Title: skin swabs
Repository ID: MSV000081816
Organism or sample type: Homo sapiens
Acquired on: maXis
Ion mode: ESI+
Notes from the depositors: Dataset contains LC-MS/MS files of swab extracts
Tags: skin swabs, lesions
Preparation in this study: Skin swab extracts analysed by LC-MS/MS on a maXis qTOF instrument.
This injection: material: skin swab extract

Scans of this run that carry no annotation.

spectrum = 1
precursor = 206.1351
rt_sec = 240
206.1368, int 1000
124.0695, int 106
188.1331, int 65
76.0269, int 61
177.0327, int 60
165.0103, int 55
170.1139, int 53

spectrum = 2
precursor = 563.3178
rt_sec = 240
193.0472, int 1000
177.1059, int 388
133.0835, int 354
554.8127, int 304
361.7271, int 249
111.0695, int 243
237.0708, int 236
552.3071, int 228
89.0555, int 226
451.9843, int 211

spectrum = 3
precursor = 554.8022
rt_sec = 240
193.0456, int 1000
281.0989, int 648
237.0751, int 521
552.3395, int 460
177.1132, int 374
219.1176, int 367
221.1357, int 352
535.3054, int 311
350.9926, int 289
102.0638, int 276

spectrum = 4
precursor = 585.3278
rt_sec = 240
193.0476, int 1000
237.0730, int 438
133.0845, int 212
177.1093, int 195
576.8187, int 186
577.3239, int 124
149.0154, int 113
579.3045, int 111
89.0566, int 97
480.2543, int 89

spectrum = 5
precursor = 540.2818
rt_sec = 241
133.0854, int 1000
177.1094, int 469
221.1373, int 464
353.2083, int 243
525.2815, int 191
89.0602, int 186
532.7913, int 165
157.0838, int 159
232.1301, int 149
274.1788, int 145

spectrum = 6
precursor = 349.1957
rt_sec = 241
333.2028, int 1000
349.2005, int 936
285.1878, int 792
257.1877, int 624
347.1967, int 584
331.1990, int 527
239.1764, int 503
287.1657, int 446
218.1283, int 349
305.2059, int 332

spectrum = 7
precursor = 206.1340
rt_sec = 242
148.0427, int 1000
188.1272, int 872
117.0642, int 609
170.1204, int 594
120.0651, int 541
190.0489, int 323

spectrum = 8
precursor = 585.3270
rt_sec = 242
193.0479, int 1000
237.0764, int 651
194.0526, int 227
566.2087, int 203
177.1062, int 193
576.8212, int 193
579.3002, int 180
369.1603, int 178
262.0974, int 175
306.1372, int 172

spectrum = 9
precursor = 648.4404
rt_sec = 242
646.4274, int 1000
133.0820, int 984
608.3719, int 673
237.0664, int 632
309.1072, int 570
632.4451, int 554
629.5781, int 544
632.3468, int 539
591.2325, int 523
630.3818, int 503

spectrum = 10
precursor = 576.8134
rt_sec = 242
193.0501, int 1000
89.0571, int 729
177.1104, int 600
133.0859, int 545
103.0751, int 522
557.3293, int 471
263.0882, int 468
554.0272, int 426
147.1032, int 419
536.9626, int 335

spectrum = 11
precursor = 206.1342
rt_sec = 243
206.1361, int 1000
170.1113, int 130
76.0727, int 115
188.1249, int 90
102.0504, int 79
188.0722, int 67
182.9708, int 57
191.1621, int 50
143.9757, int 48
156.9940, int 35

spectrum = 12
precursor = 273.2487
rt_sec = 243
212.1984, int 1000
273.2503, int 826
213.2016, int 129
155.1421, int 35
212.2441, int 28
131.9243, int 26
254.1377, int 24

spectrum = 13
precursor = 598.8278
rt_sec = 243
193.0492, int 1000
133.0872, int 537
149.0222, int 364
237.0830, int 322
254.1428, int 208
177.1079, int 197
203.1151, int 187
596.3503, int 187
596.4594, int 178
493.8043, int 175

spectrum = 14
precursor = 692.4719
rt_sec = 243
692.4745, int 1000
133.0838, int 427
675.4484, int 342
683.8494, int 231
685.0582, int 225
683.7446, int 223
263.1943, int 219
393.2740, int 208
300.1520, int 192
485.9515, int 190

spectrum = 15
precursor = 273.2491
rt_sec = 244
212.1992, int 1000
273.2522, int 635
213.2039, int 117
255.1777, int 21

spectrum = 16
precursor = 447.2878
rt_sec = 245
447.2912, int 1000
193.0473, int 439
237.0733, int 269
385.0913, int 101
430.1141, int 91
238.0735, int 88
248.2119, int 78
283.0560, int 63
361.0407, int 60
341.0638, int 58

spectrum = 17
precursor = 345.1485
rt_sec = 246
345.1533, int 1000
173.0828, int 446
155.0673, int 263
326.2343, int 167
215.1747, int 108
280.2237, int 103
304.1956, int 103
188.0913, int 92
189.1602, int 88
258.1674, int 87

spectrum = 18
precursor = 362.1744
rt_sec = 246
345.1521, int 1000
346.1591, int 397
239.0461, int 216
281.1459, int 156
217.1057, int 149
222.1564, int 142
89.0599, int 134
173.0935, int 130
103.0409, int 117
213.0800, int 117

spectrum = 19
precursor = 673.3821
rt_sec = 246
193.0458, int 1000
673.3859, int 610
237.0720, int 449
177.1099, int 328
664.8691, int 253
284.1233, int 243
325.1249, int 234
238.0791, int 209
149.0221, int 184
194.0493, int 158

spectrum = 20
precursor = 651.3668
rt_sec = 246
193.0466, int 1000
237.0768, int 579
133.0859, int 556
325.1295, int 529
194.0502, int 383
258.1809, int 330
131.0711, int 292
643.3680, int 287
645.3604, int 287
471.7910, int 284

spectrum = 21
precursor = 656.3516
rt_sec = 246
237.0750, int 1000
193.0451, int 793
654.3727, int 542
653.8596, int 344
325.1287, int 288
281.1010, int 284
438.7101, int 275
309.1960, int 237
343.0042, int 224
155.0598, int 211

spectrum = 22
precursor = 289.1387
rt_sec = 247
161.0575, int 1000
243.1423, int 238
225.1277, int 180
162.0631, int 156
175.0740, int 147
174.0858, int 143
271.2057, int 130
241.2071, int 126
227.1796, int 117
187.1453, int 112

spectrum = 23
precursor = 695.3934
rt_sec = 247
193.0465, int 1000
237.0764, int 604
695.3972, int 402
133.0856, int 212
194.0540, int 211
281.1091, int 209
177.1075, int 182
325.1239, int 156
238.0758, int 151
687.4011, int 132

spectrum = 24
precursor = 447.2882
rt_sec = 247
447.2911, int 1000
210.1087, int 139
202.1094, int 136
133.0823, int 123
263.1046, int 112
331.0951, int 110
381.1528, int 110
110.0335, int 107
430.2007, int 101
445.7413, int 98

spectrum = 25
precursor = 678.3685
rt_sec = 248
193.0473, int 1000
237.0749, int 714
194.0562, int 436
133.0836, int 287
675.8591, int 280
87.0466, int 247
221.1368, int 245
659.3935, int 231
315.1374, int 174
193.0232, int 167

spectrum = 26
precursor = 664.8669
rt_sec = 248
133.0854, int 1000
193.0488, int 914
622.0305, int 882
175.0933, int 727
238.0657, int 666
177.1114, int 616
664.8727, int 563
662.3424, int 502
413.1800, int 486
103.0729, int 482

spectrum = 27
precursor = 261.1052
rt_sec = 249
261.1078, int 1000
149.0224, int 157
199.1405, int 83
259.0129, int 73
230.8138, int 70
217.1569, int 69
91.0547, int 67
223.0054, int 67
153.9959, int 64
246.0028, int 64

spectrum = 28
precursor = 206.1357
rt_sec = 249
206.1362, int 1000
76.0741, int 130
188.1227, int 124
189.1238, int 104
153.1298, int 102
102.0498, int 90
171.1341, int 69
117.9921, int 63
121.1004, int 46

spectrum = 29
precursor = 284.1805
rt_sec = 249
183.1690, int 1000
250.1946, int 400
259.1460, int 337
208.0150, int 309
188.0793, int 272
247.1462, int 209
149.0219, int 206
251.1706, int 197
267.1651, int 191
190.0069, int 172

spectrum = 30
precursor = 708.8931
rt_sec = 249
193.0493, int 1000
133.0866, int 750
707.3531, int 521
237.0719, int 486
335.2194, int 301
89.0564, int 294
326.1092, int 292
364.2090, int 261
218.1088, int 259
263.0945, int 252

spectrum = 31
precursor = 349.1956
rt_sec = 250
257.1901, int 1000
349.1980, int 922
331.1932, int 498
171.1131, int 382
217.1197, int 334
258.1897, int 293
285.1866, int 254
173.1167, int 244
239.1925, int 204
155.1098, int 197

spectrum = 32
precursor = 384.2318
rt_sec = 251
349.2032, int 1000
257.1897, int 889
350.1992, int 567
305.2090, int 476
89.0527, int 362
271.1935, int 319
179.1071, int 303
149.0189, int 293
191.0963, int 290
274.0860, int 290

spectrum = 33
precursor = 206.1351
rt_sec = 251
206.1372, int 1000
185.0952, int 75
188.0646, int 61
188.1212, int 50
158.1165, int 40

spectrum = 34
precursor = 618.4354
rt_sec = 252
618.4349, int 1000
133.0857, int 294
601.4114, int 239
131.0676, int 206
539.9987, int 150
294.8438, int 144
124.0810, int 142
187.1291, int 109
528.7029, int 106
615.2894, int 105

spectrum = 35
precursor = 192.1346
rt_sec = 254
192.1356, int 1000
93.0606, int 94
119.0491, int 90

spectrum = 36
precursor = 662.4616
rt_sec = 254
662.4659, int 1000
177.1105, int 349
357.1685, int 309
123.0373, int 302
177.1302, int 248
617.3651, int 248
647.4337, int 226
221.1360, int 219
243.1463, int 219
602.2670, int 217

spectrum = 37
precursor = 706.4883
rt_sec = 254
706.4921, int 1000
133.0821, int 353
689.4750, int 283
191.1215, int 231
193.0436, int 227
221.1343, int 167
89.0583, int 146
177.1157, int 140
159.0872, int 126
252.1689, int 119

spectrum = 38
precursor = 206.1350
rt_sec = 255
206.1357, int 1000
76.0726, int 157
188.1331, int 119
146.0923, int 108
170.1127, int 89
102.0557, int 85
171.1161, int 78
130.9887, int 74
189.1361, int 63
126.0928, int 40

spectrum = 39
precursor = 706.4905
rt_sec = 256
706.4958, int 1000
689.5417, int 389
373.1923, int 383
359.2149, int 314
249.1718, int 295
283.1642, int 264
704.4738, int 253
288.0960, int 245
133.0844, int 238
704.4348, int 215

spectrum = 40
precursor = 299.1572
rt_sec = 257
299.1608, int 1000
197.0120, int 129
255.2146, int 126
197.1333, int 119
135.1131, int 114
109.0975, int 109
181.0968, int 105
253.1970, int 105
221.1193, int 101
107.0821, int 100

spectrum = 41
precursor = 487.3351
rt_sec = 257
451.3189, int 1000
201.1610, int 788
235.1715, int 648
208.1023, int 577
149.0218, int 495
193.0466, int 440
221.1519, int 420
187.1537, int 365
221.0669, int 365
485.3291, int 345

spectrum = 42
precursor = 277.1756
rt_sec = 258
277.1789, int 1000
231.1739, int 254
213.1628, int 87
259.1700, int 78
121.0996, int 48
123.0780, int 46
232.1784, int 40
149.0948, int 26
173.1332, int 24
139.1109, int 23

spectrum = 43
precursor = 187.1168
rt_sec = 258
187.1175, int 1000
133.0961, int 95
145.9229, int 74
163.1128, int 53
128.9615, int 40

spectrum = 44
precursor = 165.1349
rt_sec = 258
138.1259, int 1000
111.1147, int 780
165.1373, int 599
96.0797, int 359
139.1423, int 88
93.0680, int 81
82.0625, int 69
94.0698, int 67
139.1211, int 40
131.0873, int 35

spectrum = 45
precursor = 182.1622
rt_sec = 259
141.9566, int 1000
182.1616, int 812
165.1349, int 396
136.0435, int 309
160.9696, int 271
131.9774, int 268
158.9701, int 219
139.0277, int 186
90.9737, int 175
97.9648, int 161

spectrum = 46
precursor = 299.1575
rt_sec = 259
297.1831, int 1000
263.1624, int 362
257.2444, int 296
238.1644, int 256
181.1023, int 239
179.1052, int 230
243.1291, int 221
253.2022, int 216
147.1116, int 197
251.1786, int 197

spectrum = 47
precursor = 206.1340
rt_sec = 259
165.1379, int 1000
183.1498, int 417
138.1229, int 134
189.1251, int 130
111.1167, int 124
170.1234, int 106
164.9539, int 84
119.0810, int 75

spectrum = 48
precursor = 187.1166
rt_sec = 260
187.1184, int 1000
140.1051, int 151
109.0973, int 149
183.1363, int 148
169.1087, int 143
163.1103, int 128
112.0724, int 108
132.8897, int 78
169.1769, int 27

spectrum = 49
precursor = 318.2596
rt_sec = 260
318.2623, int 1000
199.1674, int 623
217.1541, int 185
299.2006, int 163
121.1026, int 147
273.1808, int 146
298.2400, int 141
249.1480, int 124
253.1526, int 124
232.1523, int 111

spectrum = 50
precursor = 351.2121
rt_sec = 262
351.2070, int 1000
349.2044, int 911
333.1936, int 648
297.1853, int 599
271.2009, int 542
305.2227, int 506
133.0993, int 502
239.1799, int 490
116.0824, int 482
289.2193, int 482

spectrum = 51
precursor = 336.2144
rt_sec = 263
149.0963, int 1000
317.2057, int 644
334.2087, int 633
271.2018, int 618
173.0920, int 480
289.2148, int 436
168.0955, int 404
305.1955, int 353
321.2302, int 349
220.1806, int 334

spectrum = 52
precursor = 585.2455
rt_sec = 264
585.2530, int 1000
193.0481, int 637
89.0570, int 162
221.1360, int 159
177.1052, int 141
237.0759, int 133
149.0215, int 116
355.1915, int 109
375.2095, int 87
571.4269, int 85

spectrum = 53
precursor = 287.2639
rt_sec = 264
226.2145, int 1000
287.2631, int 579
227.2267, int 361
205.0224, int 159
99.0400, int 157
113.0892, int 147
199.1717, int 133
175.0172, int 112
241.1319, int 109
146.1021, int 99

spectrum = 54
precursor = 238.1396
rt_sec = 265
238.1412, int 1000
178.1221, int 383
163.0750, int 106
228.1065, int 88
178.0937, int 79
179.1197, int 79
164.0764, int 73
221.1499, int 62
169.0395, int 48
229.0705, int 43

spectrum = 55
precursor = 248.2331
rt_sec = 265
231.1599, int 1000
101.0549, int 905
230.1048, int 852
139.0796, int 705
99.0812, int 653
187.0726, int 284
156.1698, int 221

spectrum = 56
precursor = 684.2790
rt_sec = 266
681.4355, int 1000
385.0941, int 725
682.4471, int 556
680.7111, int 233
285.1863, int 221
325.6734, int 213
665.4584, int 207
431.1717, int 201
386.0998, int 183
429.1115, int 181

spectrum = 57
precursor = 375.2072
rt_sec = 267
373.1930, int 1000
103.0723, int 296
99.0433, int 245
357.2009, int 243
221.1515, int 220
314.9977, int 199
191.1304, int 197
317.1700, int 186
165.1228, int 177
355.1973, int 177

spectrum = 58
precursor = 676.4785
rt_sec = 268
673.2982, int 1000
193.0487, int 914
659.4469, int 636
149.0205, int 624
287.1393, int 449
131.0602, int 442
238.1597, int 434
357.2064, int 434
283.1682, int 430
87.0585, int 395

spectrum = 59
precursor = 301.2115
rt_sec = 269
301.2151, int 1000
247.2729, int 140
255.2080, int 135
151.0721, int 131
203.1661, int 127
145.1015, int 123
240.9772, int 123
187.1483, int 121
171.1157, int 115
211.0827, int 112

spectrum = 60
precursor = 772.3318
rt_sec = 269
769.4935, int 1000
770.5231, int 464
770.5020, int 451
517.1693, int 259
331.1718, int 221
529.2037, int 217
745.3474, int 196
426.2751, int 194
397.1312, int 182
293.1777, int 178
